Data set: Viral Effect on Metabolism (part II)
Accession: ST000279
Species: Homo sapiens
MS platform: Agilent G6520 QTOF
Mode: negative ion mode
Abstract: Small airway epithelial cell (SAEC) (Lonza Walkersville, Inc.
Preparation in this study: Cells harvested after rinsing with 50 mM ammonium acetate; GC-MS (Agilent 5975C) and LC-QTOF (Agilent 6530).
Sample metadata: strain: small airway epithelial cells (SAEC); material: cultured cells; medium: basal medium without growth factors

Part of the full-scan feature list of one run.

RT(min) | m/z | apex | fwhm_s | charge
10.59 | 649.099 | 1.4e3 | 27 | -
10.59 | 866.462 | 1.4e3 | 25 | 1
10.59 | 730.391 | 1.3e3 | 29 | -
10.59 | 635.005 | 1.3e3 | 18 | -
10.59 | 798.125 | 1.2e3 | 18 | -
10.59 | 702.376 | 1.1e3 | 7 | -
10.59 | 651.034 | 1.1e3 | 14 | -
10.59 | 504.995 | 1.1e3 | 15 | -
10.61 | 553.003 | 3.1e3 | 21 | -
10.61 | 793.055 | 3.0e3 | 11 | -
10.61 | 704.372 | 2.4e3 | 37 | -
10.61 | 516.061 | 2.3e3 | 19 | -
10.61 | 717.399 | 2.0e3 | 36 | -
10.61 | 690.390 | 1.8e3 | 36 | -
10.61 | 663.378 | 1.7e3 | 32 | -
10.61 | 693.045 | 1.2e3 | 13 | -
10.61 | 401.019 | 1.2e3 | 7 | -
10.61 | 175.163 | 1.1e3 | 36 | -
10.61 | 646.357 | 1.1e3 | 17 | -
10.63 | 487.030 | 3.7e3 | 15 | -
10.63 | 422.995 | 3.0e3 | 17 | -
10.63 | 569.029 | 2.1e3 | 19 | -
10.63 | 674.357 | 1.7e3 | 35 | 1
10.63 | 382.070 | 1.6e3 | 31 | -
10.63 | 633.299 | 1.4e3 | 43 | -
10.64 | 590.254 | 2.5e3 | 35 | -
10.64 | 859.033 | 2.0e3 | 14 | -
10.64 | 538.042 | 2.0e3 | 16 | -
10.64 | 732.414 | 1.6e3 | 30 | -
10.64 | 592.981 | 1.5e3 | 12 | -
10.64 | 718.394 | 1.4e3 | 14 | -
10.64 | 715.409 | 1.3e3 | 35 | -
10.64 | 707.006 | 1.1e3 | 6 | -
10.66 | 547.211 | 3.1e3 | 25 | -
10.66 | 518.185 | 2.1e3 | 47 | -
10.66 | 527.149 | 1.9e3 | 14 | -
10.66 | 367.037 | 1.7e3 | 26 | -
10.66 | 647.349 | 1.5e3 | 8 | -
10.66 | 371.076 | 1.5e3 | 42 | -
10.66 | 881.025 | 1.4e3 | 395 | -
